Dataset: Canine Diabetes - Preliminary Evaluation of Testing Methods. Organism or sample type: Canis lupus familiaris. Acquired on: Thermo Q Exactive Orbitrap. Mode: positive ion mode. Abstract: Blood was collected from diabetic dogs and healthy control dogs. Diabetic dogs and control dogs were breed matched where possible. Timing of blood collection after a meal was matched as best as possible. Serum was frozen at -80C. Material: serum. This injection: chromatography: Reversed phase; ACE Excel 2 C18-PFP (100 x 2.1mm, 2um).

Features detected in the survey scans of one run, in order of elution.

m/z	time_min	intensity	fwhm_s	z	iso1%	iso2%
143.0701	0.29	1.6e5	31	-	-	-
104.0341	0.29	1.3e5	31	-	-	-
120.0555	0.29	9.9e4	32	-	-	-
97.0284	0.30	5.1e5	29	-	-	-
155.1064	0.30	1.2e5	31	-	-	-
142.9616	0.30	1.1e5	12	-	-	-
157.9928	0.30	8.1e4	25	-	-	-
177.9794	0.33	3.0e5	27	-	-	-
129.0547	0.33	2.3e5	31	-	-	-
139.0753	0.33	1.3e5	31	-	-	-
145.9537	0.33	1.1e5	28	-	-	-
157.0857	0.34	1.2e5	32	-	-	-
163.9645	0.34	9.3e4	28	-	-	-
141.9779	0.34	7.3e4	13	-	-	-
120.0766	0.36	1.8e5	28	-	-	-
142.9617	0.46	1.2e5	10	-	-	-
126.0271	0.46	8.0e4	30	-	-	-
200.9719	0.47	9.6e4	32	-	-	-
123.0441	0.47	8.6e4	31	-	-	-
167.9768	0.47	8.1e4	29	-	-	-
127.0389	0.51	1.5e5	33	-	-	-
139.9820	0.54	5.8e5	30	-	-	-
89.0346	0.54	2.3e5	28	-	-	-
116.9661	0.54	2.2e5	22	-	-	-
135.9452	0.55	2.1e5	25	-	-	-
153.9556	0.55	9.1e4	24	-	-	-
118.9425	0.57	8.7e5	21	-	-	-
136.9530	0.57	7.0e5	20	-	-	-
139.9631	0.57	4.0e5	28	-	-	-
157.9736	0.57	2.4e5	27	-	-	-
113.0233	0.57	1.2e5	27	-	-	-
164.9478	0.57	1.1e5	19	-	-	-
149.9402	0.57	1.0e5	27	-	-	-
125.0024	0.58	7.2e5	6	-	-	-
138.0340	0.58	3.6e5	6	-	-	-
161.0498	0.58	1.9e5	6	-	-	-
166.0287	0.58	1.6e5	6	-	-	-
134.0029	0.58	1.1e5	5	-	-	-
172.0180	0.58	1.1e5	5	-	-	-
100.9315	0.58	9.6e4	27	-	-	-
124.0187	0.58	9.3e4	5	-	-	-
107.9504	0.58	8.0e4	26	-	-	-
106.9919	0.59	7.7e5	6	-	-	-
134.9867	0.59	7.3e5	6	-	-	-
152.9971	0.59	5.3e5	6	-	-	-
97.0076	0.59	4.7e5	6	-	-	-
176.0131	0.59	4.7e5	6	-	-	-
143.0394	0.59	4.4e5	6	-	-	-
102.0130	0.59	4.1e5	6	-	-	-
184.9689	0.59	2.1e5	5	-	-	-
174.9845	0.59	2.1e5	5	-	-	-
99.0033	0.59	2.1e5	22	-	-	-
144.9919	0.59	1.9e5	28	-	-	-
83.0373	0.59	1.8e5	4	-	-	-
198.0003	0.59	1.5e5	6	-	-	-
90.0197	0.59	1.1e5	16	-	-	-
129.1383	0.59	1.0e5	7	-	-	-
187.9865	0.59	1.0e5	25	-	-	-
102.5182	0.59	9.4e4	13	-	-	-
207.9848	0.59	8.8e4	6	-	-	-
195.9679	0.59	8.5e4	31	-	-	-
187.0560	0.59	7.9e4	3	-	-	-
119.0010	0.59	7.8e4	33	-	-	-
148.9760	0.61	8.4e5	22	-	-	-
86.9927	0.61	8.1e5	4	-	-	-
120.9807	0.61	7.7e5	11	-	-	-
162.0070	0.61	7.0e5	28	-	-	-
149.9525	0.61	6.2e5	4	-	-	-
132.9980	0.61	5.3e5	4	-	-	-
100.0327	0.61	5.0e5	31	-	-	-
169.0455	0.61	4.4e5	4	-	-	-
156.0138	0.61	3.7e5	4	-	-	-
151.9494	0.61	3.3e5	4	-	-	-
167.9630	0.61	3.1e5	4	-	-	-
83.5359	0.61	2.7e5	4	-	-	-
126.9980	0.61	2.6e5	15	-	-	-
153.9483	0.61	2.5e5	4	-	-	-
123.0137	0.61	2.4e5	4	-	-	-
190.9788	0.61	2.3e5	4	-	-	-
79.5195	0.61	2.3e5	16	-	-	-
106.0040	0.61	2.2e5	4	-	-	-
118.9838	0.61	2.1e5	4	-	-	-
89.1074	0.61	2.0e5	4	-	-	-
174.0244	0.61	1.9e5	4	-	-	-
100.0243	0.61	1.8e5	4	-	-	-
169.9599	0.61	1.8e5	4	-	-	-
94.0450	0.61	1.8e5	3	-	-	-
100.0291	0.61	1.8e5	33	-	-	-
88.5248	0.61	1.7e5	27	-	-	-
192.9759	0.61	1.6e5	4	-	-	-
91.5423	0.61	1.5e5	4	-	-	-
81.0144	0.61	1.3e5	7	-	-	-
93.0153	0.61	1.3e5	6	-	-	-
190.0026	0.61	1.3e5	33	-	-	-
88.9902	0.61	1.2e5	4	-	-	-
166.9862	0.61	1.2e5	12	-	-	-
97.5337	0.61	1.1e5	33	-	-	-
171.9586	0.61	1.1e5	3	-	-	-
114.9875	0.61	1.1e5	4	-	-	-
106.5389	0.61	1.0e5	33	-	-	-
104.5233	0.61	9.8e4	5	-	-	-
126.9366	0.61	9.8e4	4	-	-	-
88.5209	0.61	9.6e4	12	-	-	-
82.0137	0.61	9.5e4	3	-	-	-
72.0808	0.61	9.0e4	5	-	-	-
144.9471	0.61	8.8e4	4	-	-	-
90.5484	0.61	8.7e4	4	-	-	-
116.0705	0.62	3.9e5	32	-	-	-
201.9917	0.62	1.4e5	2	-	-	-
282.9044	0.62	1.0e5	4	-	-	-
178.9758	0.62	8.2e4	3	-	-	-
170.9568	0.63	4.0e5	3	-	-	-
156.0419	0.63	2.9e5	5	-	-	-
203.2225	0.63	2.6e5	9	-	-	-
151.0726	0.64	2.7e5	5	-	-	-
137.0571	0.64	1.9e5	6	-	-	-
395.0382	0.64	1.3e5	4	-	-	-
167.0674	0.64	1.3e5	5	-	-	-
179.1037	0.64	8.6e4	4	-	-	-
126.0159	0.64	8.5e4	4	-	-	-
167.1043	0.64	7.4e4	3	-	-	-
160.9677	0.66	4.8e5	3	-	-	-
185.0418	0.66	3.1e5	4	-	-	-
121.0371	0.66	2.6e5	4	-	-	-
105.0422	0.66	2.5e5	5	-	-	-
110.0211	0.66	2.4e5	5	-	-	-
96.0418	0.66	2.3e5	6	-	-	-
165.0884	0.66	2.1e5	4	-	-	-
258.8988	0.66	2.0e5	3	-	-	-
139.0363	0.66	1.9e5	4	-	-	-
125.0319	0.66	1.9e5	4	-	-	-
108.9486	0.66	1.8e5	4	-	-	-
153.0518	0.66	1.8e5	5	-	-	-
165.0521	0.66	1.5e5	4	-	-	-
111.0164	0.66	1.0e5	3	-	-	-
140.0298	0.66	9.2e4	30	-	-	-
125.0230	0.66	7.6e4	31	-	-	-
177.0606	0.67	7.0e5	3	-	-	-
327.0506	0.67	6.3e5	4	-	-	-
259.0635	0.67	6.1e5	4	-	-	-
155.0787	0.67	6.0e5	3	-	-	-
132.9871	0.67	1.8e5	5	-	-	-
176.9354	0.67	1.4e5	4	-	-	-
78.0314	0.67	1.3e5	3	-	-	-
153.0267	0.67	7.7e4	4	-	-	-
124.0367	0.68	3.5e5	6	-	-	-
114.8928	0.69	7.0e5	3	-	-	-
154.8801	0.69	6.6e5	3	-	-	-
156.8773	0.69	4.8e5	3	-	-	-
138.0523	0.69	1.7e5	5	-	-	-
112.0367	0.71	6.4e5	3	-	-	-
207.0134	0.71	8.9e5	2	-	-	-
225.0337	0.71	7.2e5	2	-	-	-
150.0756	0.71	6.0e5	2	-	-	-
124.8971	0.71	4.3e5	2	-	-	-
371.1025	0.71	2.9e5	2	-	-	-
184.0725	0.71	2.4e5	2	-	-	-
244.0782	0.71	2.2e5	2	-	-	-
205.0675	0.72	8.0e5	2	-	-	-
224.1124	0.72	5.4e5	3	-	-	-
337.1079	0.72	4.9e5	2	-	-	-
128.0177	0.72	3.6e5	2	-	-	-
167.0213	0.72	3.5e5	2	-	-	-
143.1067	0.72	2.2e5	5	-	-	-
81.0335	0.72	1.5e5	2	-	-	-
109.0283	0.73	7.3e5	3	-	-	-
114.0604	0.73	6.9e5	2	-	-	-
349.1209	0.73	4.5e5	2	-	-	-
204.0858	0.73	3.9e5	3	-	-	-
342.1382	0.73	3.8e5	2	-	-	-
96.0675	0.73	3.3e5	3	-	-	-
88.0393	0.73	2.7e5	5	-	-	-
109.0758	0.73	2.7e5	3	-	-	-
81.0443	0.73	2.4e5	2	-	-	-
247.0589	0.73	2.4e5	1	-	-	-
265.0686	0.73	2.3e5	2	-	-	-
134.0445	0.73	1.9e5	2	-	-	-
129.0657	0.73	1.9e5	3	-	-	-
91.0519	0.73	1.8e5	2	-	-	-
131.0467	0.73	1.4e5	3	-	-	-
75.0310	0.73	8.1e4	2	-	-	-
117.0547	0.74	9.2e5	6	-	-	-
357.1063	0.74	5.3e5	1	-	-	-
157.1335	0.74	4.0e5	2	-	-	-
106.0862	0.74	3.0e5	2	-	-	-
153.0753	0.74	2.3e5	2	-	-	-
293.1442	0.74	2.1e5	2	-	-	-
86.0600	0.74	1.7e5	5	-	-	-
135.0650	0.74	1.6e5	3	-	-	-
343.1228	0.74	1.4e5	3	-	-	-
300.1279	0.74	9.4e4	2	-	-	-
266.1103	0.75	9.2e5	2	-	-	-
154.0473	0.75	5.9e5	3	-	-	-
390.1045	0.75	5.1e5	2	-	-	-
290.0749	0.75	3.0e5	2	-	-	-
263.0724	0.75	2.3e5	2	-	-	-
445.0847	0.75	1.4e5	3	-	-	-
162.0756	0.75	1.2e5	5	-	-	-
139.1113	0.75	9.0e4	4	-	-	-
218.1495	0.75	6.5e5	2	-	-	-
245.0734	0.75	4.9e5	2	-	-	-
468.1402	0.75	4.9e5	2	-	-	-
296.0652	0.75	4.5e5	2	-	-	-
252.1070	0.75	2.6e5	3	-	-	-
274.0891	0.75	1.9e5	2	-	-	-
123.0651	0.75	1.7e5	3	-	-	-
234.0965	0.75	1.2e5	2	-	-	-
233.0622	0.75	1.2e5	3	-	-	-
94.0053	0.75	1.1e5	5	-	-	-
184.1077	0.75	1.1e5	1	-	-	-
282.0815	0.75	9.1e4	1	-	-	-
122.0690	0.76	6.5e5	3	-	-	-
334.1032	0.76	1.9e5	1	-	-	-
103.0501	0.76	1.7e5	5	-	-	-
111.0550	0.76	1.1e5	3	-	-	-
353.0800	0.77	5.9e5	1	-	-	-
263.1108	0.77	3.3e5	2	-	-	-
95.0600	0.77	2.4e5	2	-	-	-
102.0659	0.77	1.8e5	2	-	-	-
105.0545	0.77	1.8e5	3	-	-	-
302.1341	0.77	1.7e5	2	-	-	-
186.0740	0.77	1.4e5	5	-	-	-
325.0544	0.77	1.4e5	2	-	-	-
104.0419	0.77	1.4e5	2	-	-	-
106.0747	0.77	1.3e5	2	-	-	-
262.0153	0.77	1.3e5	2	-	-	-
260.0983	0.77	1.1e5	2	-	-	-
210.9676	0.77	1.1e5	2	-	-	-
104.0990	0.77	1.1e5	2	-	-	-
133.0494	0.77	9.3e4	2	-	-	-
100.0756	0.77	8.6e4	5	-	-	-
83.0215	0.77	5.8e5	5	-	-	-
265.0223	0.77	4.1e5	4	-	-	-
122.0267	0.77	2.7e5	2	-	-	-
252.1336	0.77	1.8e5	1	-	-	-
192.0239	0.77	1.7e5	1	-	-	-
163.0023	0.77	1.2e5	1	-	-	-
270.9658	0.77	9.4e4	3	-	-	-
105.0675	0.77	8.9e4	1	-	-	-
123.0438	0.77	8.5e4	4	-	-	-
126.0525	0.77	7.9e4	2	-	-	-
210.0165	0.78	9.2e5	2	-	-	-
315.1627	0.78	9.0e5	1	-	-	-
156.0417	0.78	8.8e5	5	-	-	-
305.1133	0.78	8.1e5	1	-	-	-
315.2016	0.78	7.3e5	1	-	-	-
266.1590	0.78	6.8e5	1	1	11	-
308.2171	0.78	5.9e5	1	-	-	-
373.1795	0.78	5.1e5	2	1	14	-
164.1281	0.78	4.0e5	1	-	-	-
363.1299	0.78	3.5e5	2	1	23	-
173.0552	0.78	1.9e5	2	-	-	-
141.0908	0.78	1.4e5	3	-	-	-
143.0700	0.78	1.2e5	5	-	-	-
177.0613	0.78	1.2e5	1	-	-	-
375.0613	0.78	1.2e5	1	-	-	-
155.0101	0.78	1.1e5	3	-	-	-
394.1123	0.78	1.0e5	2	-	-	-
101.0345	0.78	9.6e4	5	-	-	-
225.9902	0.78	7.6e4	1	-	-	-
174.9532	0.78	7.6e4	1	-	-	-
220.0663	0.78	7.2e5	2	-	-	-
201.9832	0.78	4.8e5	3	-	-	-
309.1284	0.78	4.8e5	4	1	10	-
75.0440	0.78	4.1e5	2	-	-	-
331.0970	0.78	3.6e5	2	-	-	-
173.0417	0.78	3.3e5	3	-	-	-
191.0657	0.78	3.0e5	2	-	-	-
341.1480	0.78	2.7e5	2	-	-	-
75.0263	0.78	2.0e5	2	-	-	-
133.0967	0.78	2.0e5	2	-	-	-
171.1486	0.78	1.6e5	3	-	-	-
125.0958	0.78	1.3e5	5	-	-	-
255.9481	0.78	1.3e5	2	-	-	-
167.0124	0.78	1.0e5	1	-	-	-
250.0052	0.78	7.8e4	1	-	-	-
113.0709	0.78	7.4e5	2	-	-	-
177.0067	0.78	7.0e5	2	-	-	-
177.0994	0.78	5.5e5	2	-	-	-
74.0233	0.78	5.4e5	2	-	-	-
351.1976	0.78	4.6e5	2	-	-	-
137.0443	0.78	2.9e5	1	-	-	-
91.0389	0.78	2.5e5	2	-	-	-
131.9298	0.78	2.1e5	2	-	-	-
379.0951	0.78	1.8e5	1	-	-	-
158.0922	0.78	1.4e5	2	-	-	-
296.0464	0.78	1.3e5	1	-	-	-
265.9980	0.78	1.1e5	2	-	-	-
282.1176	0.78	9.8e4	2	-	-	-
223.9649	0.78	8.5e4	2	-	-	-
146.0811	0.79	6.5e5	5	-	-	-
262.1391	0.79	5.2e5	2	-	-	-
139.5309	0.79	4.0e5	6	-	-	-
273.1200	0.79	2.6e5	3	-	-	-
130.0976	0.79	2.4e5	2	-	-	-
220.9965	0.79	2.1e5	1	-	-	-
95.5227	0.79	1.1e5	1	-	-	-
332.0954	0.79	1.0e5	1	-	-	-
203.0146	0.80	4.7e5	2	-	-	-
310.1124	0.80	3.7e5	3	-	-	-
113.0233	0.80	2.4e5	303	-	-	-
178.0244	0.81	8.9e5	2	-	-	-
137.5267	0.81	8.6e5	4	-	-	-
243.0033	0.81	6.6e5	3	-	-	-
131.0560	0.81	6.5e5	3	-	-	-
132.1019	0.81	4.0e5	5	-	-	-
113.0332	0.81	3.9e5	2	-	-	-
160.0478	0.81	3.9e5	3	-	-	-
73.0396	0.81	1.8e5	2	-	-	-
260.0579	0.82	8.7e5	2	-	-	-
115.0869	0.83	9.0e5	3	-	-	-
264.9996	0.83	8.6e5	3	-	-	-
81.0335	0.83	5.3e5	3	-	-	-
111.0439	0.83	5.3e5	4	-	-	-
115.0753	0.83	4.3e5	31	-	-	-
114.0550	0.83	3.2e5	10	-	-	-
83.0490	0.83	2.0e5	5	-	-	-
130.5258	0.83	1.1e5	8	-	-	-
204.0296	0.84	9.1e5	3	-	-	-
122.5279	0.84	8.8e5	4	-	-	-
275.1342	0.84	8.4e5	3	-	-	-
147.0649	0.84	7.8e5	6	-	-	-
88.0231	0.84	7.3e5	4	-	-	-
231.0104	0.84	4.4e5	4	-	-	-
133.0494	0.84	4.3e5	4	-	-	-
191.0181	0.84	3.3e5	3	-	-	-
156.0628	0.84	2.6e5	4	-	-	-
226.0550	0.86	6.6e5	4	-	-	-
191.1498	0.86	5.6e5	3	-	-	-
160.0342	0.86	5.6e5	2	-	-	-
137.0802	0.86	4.6e5	3	-	-	-
205.0815	0.86	3.4e5	3	-	-	-
243.1829	0.86	3.2e5	2	-	-	-
235.0918	0.86	3.1e5	4	-	-	-
124.5252	0.86	1.2e5	4	-	-	-
161.0918	0.87	9.4e5	5	-	-	-
134.0266	0.87	8.5e5	3	-	-	-
147.0220	0.87	8.2e5	3	-	-	-
103.0500	0.87	5.4e5	5	-	-	-
172.9561	0.87	2.7e5	21	-	-	-
132.0035	0.87	2.6e5	20	-	-	-
188.1023	0.87	2.1e5	4	-	-	-
159.0621	0.87	2.1e5	3	-	-	-
88.5207	0.87	1.4e5	5	-	-	-
111.0552	0.87	1.2e5	4	-	-	-
88.0756	0.88	3.2e5	15	-	-	-
115.0391	0.88	2.5e5	18	-	-	-
360.1493	0.88	2.1e5	3	-	-	-
82.0263	0.88	1.9e5	17	-	-	-
157.5366	0.88	1.9e5	4	-	-	-
141.0908	0.88	1.5e5	16	-	-	-
111.0803	0.88	1.1e5	5	-	-	-
84.0636	0.88	8.4e4	3	-	-	-
171.1377	0.88	8.0e4	15	-	-	-
88.0392	0.89	8.1e5	4	-	-	-
122.0190	0.89	4.2e5	21	-	-	-
154.0330	0.89	3.0e5	3	-	-	-
286.1138	0.89	2.6e5	3	-	-	-
104.0341	0.89	2.2e5	4	-	-	-
144.9919	0.89	2.2e5	13	-	-	-
92.5221	0.89	2.1e5	6	-	-	-
189.0867	0.89	2.0e5	3	-	-	-
100.0289	0.89	1.9e5	6	-	-	-
143.1065	0.89	1.8e5	42	-	-	-
73.0283	0.89	1.5e5	3	-	-	-
91.0243	0.89	1.2e5	13	-	-	-
79.5193	0.89	1.1e5	6	-	-	-
85.0648	0.89	1.1e5	13	-	-	-
94.0054	0.89	1.0e5	44	-	-	-
107.9504	0.89	1.0e5	13	-	-	-
174.9532	0.89	1.0e5	5	-	-	-
207.1447	0.91	7.5e5	3	-	-	-
98.0575	0.91	4.3e5	3	-	-	-
205.1178	0.91	3.0e5	3	-	-	-
216.0283	0.91	2.4e5	3	-	-	-
166.5413	0.91	1.4e5	3	-	-	-
100.9316	0.91	1.1e5	13	-	-	-
146.9372	0.91	1.1e5	13	-	-	-
139.0751	0.91	1.1e5	13	-	-	-
112.0394	0.91	1.0e5	13	-	-	-
91.5239	0.91	9.2e4	3	-	-	-
141.0539	0.91	8.3e4	5	-	-	-
160.9640	0.91	8.1e4	12	-	-	-
81.5205	0.92	8.0e5	8	-	-	-
231.1446	0.92	4.2e5	3	-	-	-
143.0812	0.92	3.6e5	3	-	-	-
131.0813	0.92	1.8e5	4	-	-	-
106.9918	0.92	1.7e5	20	-	-	-
177.9795	0.92	1.5e5	13	-	-	-
157.1221	0.92	1.5e5	16	-	-	-
200.9718	0.92	1.3e5	16	-	-	-
90.0913	0.93	9.3e5	3	-	-	-
211.0432	0.93	8.3e5	3	-	-	-
128.5211	0.93	8.0e5	3	-	-	-
206.0876	0.93	7.9e5	3	-	-	-
139.0626	0.93	7.7e5	4	-	-	-
130.0862	0.93	6.9e5	4	-	-	-
143.0561	0.93	6.0e5	3	-	-	-
143.5263	0.93	5.9e5	3	-	-	-
137.5263	0.93	4.7e5	3	-	-	-
